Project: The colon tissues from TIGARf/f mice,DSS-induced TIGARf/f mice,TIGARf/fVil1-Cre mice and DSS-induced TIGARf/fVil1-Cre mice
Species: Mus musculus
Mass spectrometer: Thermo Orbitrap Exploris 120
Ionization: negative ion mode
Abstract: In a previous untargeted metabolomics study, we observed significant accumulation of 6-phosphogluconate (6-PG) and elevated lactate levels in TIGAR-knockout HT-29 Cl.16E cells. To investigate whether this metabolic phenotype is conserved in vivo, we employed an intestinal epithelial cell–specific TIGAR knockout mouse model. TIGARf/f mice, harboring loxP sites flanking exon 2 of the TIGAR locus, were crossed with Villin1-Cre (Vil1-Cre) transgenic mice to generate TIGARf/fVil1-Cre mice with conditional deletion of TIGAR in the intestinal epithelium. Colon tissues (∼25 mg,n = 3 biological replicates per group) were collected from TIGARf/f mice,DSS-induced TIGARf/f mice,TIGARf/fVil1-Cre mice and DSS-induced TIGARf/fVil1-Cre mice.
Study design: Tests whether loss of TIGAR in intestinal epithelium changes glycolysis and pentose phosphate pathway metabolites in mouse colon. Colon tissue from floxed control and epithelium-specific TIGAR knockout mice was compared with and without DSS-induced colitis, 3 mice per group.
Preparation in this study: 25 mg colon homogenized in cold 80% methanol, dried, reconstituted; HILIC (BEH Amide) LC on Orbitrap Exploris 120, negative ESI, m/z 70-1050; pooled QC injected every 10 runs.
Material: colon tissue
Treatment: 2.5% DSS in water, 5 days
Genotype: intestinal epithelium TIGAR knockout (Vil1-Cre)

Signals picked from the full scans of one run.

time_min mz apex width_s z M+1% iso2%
5.89 103.040 2.3e5 2 - - -
5.90 319.095 8.2e5 2 1 11 4
5.90 322.069 6.6e5 2 1 9 -
5.91 223.082 1.7e5 2 - - -
5.93 112.986 5.9e5 3 - - -
5.93 127.001 2.2e5 3 - - -
5.93 154.947 2.0e5 12 - - -
5.94 116.973 2.3e5 6 - - -
5.96 112.986 4.7e5 6 - - -
5.96 360.071 2.0e5 2 1 13 -
5.98 181.029 7.3e5 2 - - -
5.98 172.958 2.4e5 13 - - -
5.98 127.001 2.0e5 2 - - -
5.99 495.170 2.2e5 4 1 19 11
5.99 72.993 1.8e5 10 - - -
6.02 112.987 4.4e5 7 - - -
6.02 119.947 1.7e5 12 - - -
6.02 111.020 2.9e5 2 - - -
6.03 85.004 1.2e6 4 - - -
6.03 498.355 4.8e5 1 1 31 -
6.03 83.025 2.4e5 6 - - -
6.03 188.083 2.0e5 1 - - -
6.03 221.031 1.2e6 2 - - -
6.03 87.009 7.1e5 4 - - -
6.03 235.974 3.7e5 2 - - -
6.03 381.009 2.4e5 2 - - -
6.03 396.218 1.9e5 23 - - -
6.03 754.973 1.9e5 1 - - -
6.03 495.380 1.6e5 1 - - -
6.03 672.971 1.6e5 6 - - -
6.03 402.999 7.8e5 8 - - -
6.03 299.006 4.1e5 12 - - -
6.03 320.997 3.3e5 2 - - -
6.03 116.035 2.6e5 2 - - -
6.04 485.003 1.1e6 7 - - -
6.04 731.013 1.1e6 7 - - -
6.04 813.016 5.8e5 7 - - -
6.04 690.994 2.6e5 1 - - -
6.04 658.000 2.1e5 1 - - -
6.04 196.994 3.6e5 5 - - -
6.05 574.993 8.8e5 6 - - -
6.05 307.998 6.1e5 8 - - -
6.05 444.984 4.7e5 5 - - -
6.05 552.064 4.4e5 1 - - -
6.05 463.012 4.3e5 7 - - -
6.05 452.014 4.3e5 3 - - -
6.05 895.018 4.2e5 6 - - -
6.05 99.006 3.8e5 5 - - -
6.05 920.548 1.2e6 3 2 56 -
6.05 1014.030 1.1e6 1 - - -
6.05 1003.051 8.6e5 3 - - -
6.05 79.561 7.2e5 3 - - -
6.05 850.024 6.8e5 4 - - -
6.05 97.672 6.5e5 3 - - -
6.05 891.025 6.4e5 4 - - -
6.05 410.987 4.8e5 7 - - -
6.05 608.991 4.8e5 3 - - -
6.05 76.256 4.0e5 3 - - -
6.05 117.258 3.8e5 2 - - -
6.05 115.895 3.7e5 2 - - -
6.05 809.022 3.6e5 5 - - -
6.05 137.759 3.2e5 2 - - -
6.06 838.042 5.9e5 3 - - -
6.06 96.757 4.2e5 3 - - -
6.06 82.004 3.2e5 3 - - -
6.06 783.025 6.9e5 3 - - -
6.06 865.028 5.6e5 3 - - -
6.06 106.784 5.4e5 3 - - -
6.06 120.032 4.5e5 28 - - -
6.06 932.529 4.2e5 4 - - -
6.06 908.018 3.9e5 4 - - -
6.06 650.012 3.5e5 6 - - -
6.06 568.009 3.3e5 6 - - -
6.07 209.004 1.2e6 3 - - -
6.07 656.997 1.1e6 7 - - -
6.07 88.561 1.1e6 3 - - -
6.07 1043.551 1.0e6 3 2 147 -
6.07 932.027 8.5e5 3 - - -
6.07 879.547 7.9e5 2 - - -
6.07 973.027 7.9e5 3 2 71 -
6.07 70.449 7.5e5 3 - - -
6.07 201.071 5.5e5 2 - - -
6.07 306.038 5.0e5 2 - - -
6.07 173.057 4.5e5 2 - - -
6.07 370.010 4.2e5 3 - - -
6.07 990.022 4.1e5 3 - - -
6.07 620.022 3.3e5 4 - - -
6.07 306.015 3.1e5 3 - - -
6.07 345.015 5.9e5 7 - - -
6.07 492.990 5.8e5 6 - - -
6.07 362.981 5.5e5 6 - - -
6.07 116.973 5.0e5 9 - - -
6.07 1045.053 4.7e5 3 - - -
6.07 1003.548 4.7e5 2 - - -
6.07 127.997 3.8e5 2 - - -
6.08 472.004 6.0e5 8 - - -
6.08 280.979 5.4e5 6 - - -
6.08 242.043 4.4e5 2 - - -
6.08 985.009 1.3e6 5 1 21 -
6.08 738.999 1.1e6 7 - - -
6.08 509.022 6.7e5 7 - - -
6.08 526.987 5.4e5 4 - - -
6.08 427.018 4.5e5 4 - - -
6.08 1014.533 4.3e5 4 - - -
6.08 203.074 3.0e5 3 - - -
6.09 320.997 3.3e5 5 - - -
6.09 171.027 2.6e5 4 - - -
6.09 627.019 2.5e5 3 - - -
6.09 821.003 1.3e6 6 1 21 -
6.10 636.010 4.1e5 7 - - -
6.10 545.015 3.2e5 3 - - -
6.10 740.002 2.8e5 3 - - -
6.10 129.019 1.9e5 1 - - -
6.11 780.000 1.9e5 2 - - -
6.12 141.028 2.7e5 2 - - -
6.12 390.000 8.2e5 5 - - -
6.12 554.007 6.4e5 7 - - -
6.12 718.012 3.1e5 3 - - -
6.13 127.001 9.7e5 2 - - -
6.13 225.994 7.7e5 8 - - -
6.13 235.974 4.3e5 5 - - -
6.13 754.974 1.6e5 6 - - -
6.13 495.380 1.6e5 3 - - -
6.13 141.011 4.7e5 2 - - -
6.14 93.021 2.2e5 17 - - -
6.15 83.025 2.7e5 3 - - -
6.15 672.971 1.6e5 9 - - -
6.15 242.103 1.6e5 3 - - -
6.15 222.030 1.6e5 3 - - -
6.16 119.017 1.2e6 2 1 5 -
6.16 498.355 6.3e5 3 1 28 5
6.16 112.986 4.1e5 7 - - -
6.16 470.323 3.1e5 3 - - -
6.16 442.292 1.8e5 3 - - -
6.16 637.442 4.6e5 2 2 76 -
6.17 204.078 2.6e5 5 1 14 -
6.17 134.047 8.1e5 5 1 6 -
6.17 127.001 3.4e5 1 - - -
6.19 524.358 7.4e5 2 2 65 -
6.19 156.991 2.9e5 20 - - -
6.20 409.311 8.5e5 12 1 32 -
6.20 127.001 2.5e5 4 - - -
6.21 83.025 1.8e5 1 - - -
6.21 234.976 1.6e5 19 - - -
6.22 83.025 2.0e5 11 - - -
6.23 116.972 2.1e5 2 - - -
6.24 411.273 1.7e5 2 2 52 -
6.28 112.986 3.7e5 3 - - -
6.29 116.929 2.3e5 7 - - -
6.29 396.218 1.6e5 74 - - -
6.29 147.041 1.6e5 3 - - -
6.31 116.973 2.0e5 6 - - -
6.32 119.947 2.0e5 15 - - -
6.33 158.939 2.1e5 19 - - -
6.33 211.001 2.0e5 2 - - -
6.33 232.925 1.8e5 15 - - -
6.34 597.387 6.4e5 2 1 33 7
6.34 116.929 3.1e5 4 - - -
6.35 241.012 5.2e5 3 1 8 -
6.35 112.986 4.1e5 5 - - -
6.35 115.004 3.3e5 5 - - -
6.36 303.033 4.9e5 2 1 8 -
6.36 325.015 1.8e5 2 - - -
6.36 116.973 1.8e5 4 - - -
6.37 71.014 2.2e5 5 - - -
6.38 695.507 2.0e5 3 1 43 12
6.38 758.503 1.6e5 2 1 43 -
6.39 334.050 2.4e5 2 1 12 -
6.39 194.906 2.1e5 5 - - -
6.39 416.052 1.7e5 2 1 16 -
6.39 252.047 1.5e5 2 - - -
6.39 170.043 1.3e6 3 1 5 -
6.39 116.929 4.0e5 3 - - -
6.39 199.070 3.8e5 2 1 6 -
6.39 246.030 2.1e5 2 - - -
6.40 115.004 5.5e5 4 - - -
6.40 172.958 3.6e5 16 - - -
6.40 71.014 3.4e5 7 - - -
6.40 154.947 3.3e5 16 - - -
6.40 315.081 2.3e5 2 - - -
6.40 196.029 1.9e5 2 - - -
6.40 112.986 4.8e5 3 - - -
6.40 228.051 3.6e5 6 - - -
6.41 241.092 9.3e5 3 1 8 -
6.41 112.052 4.3e5 1 - - -
6.41 204.078 2.5e5 6 - - -
6.41 498.355 2.2e5 6 1 25 -
6.42 146.082 1.1e6 2 1 6 -
6.42 321.083 7.2e5 2 1 13 -
6.42 173.018 5.7e5 4 - - -
6.42 220.119 5.0e5 2 1 10 -
6.42 444.218 2.0e5 2 - - -
6.42 291.167 9.2e5 2 1 13 12
6.42 469.339 6.3e5 2 1 23 -
6.42 105.019 6.1e5 3 - - -
6.42 459.221 3.5e5 2 1 27 -
6.42 187.109 3.0e5 3 1 10 -
6.42 72.993 3.0e5 3 - - -
6.42 150.042 2.9e5 7 - - -
6.42 87.009 2.6e5 4 - - -
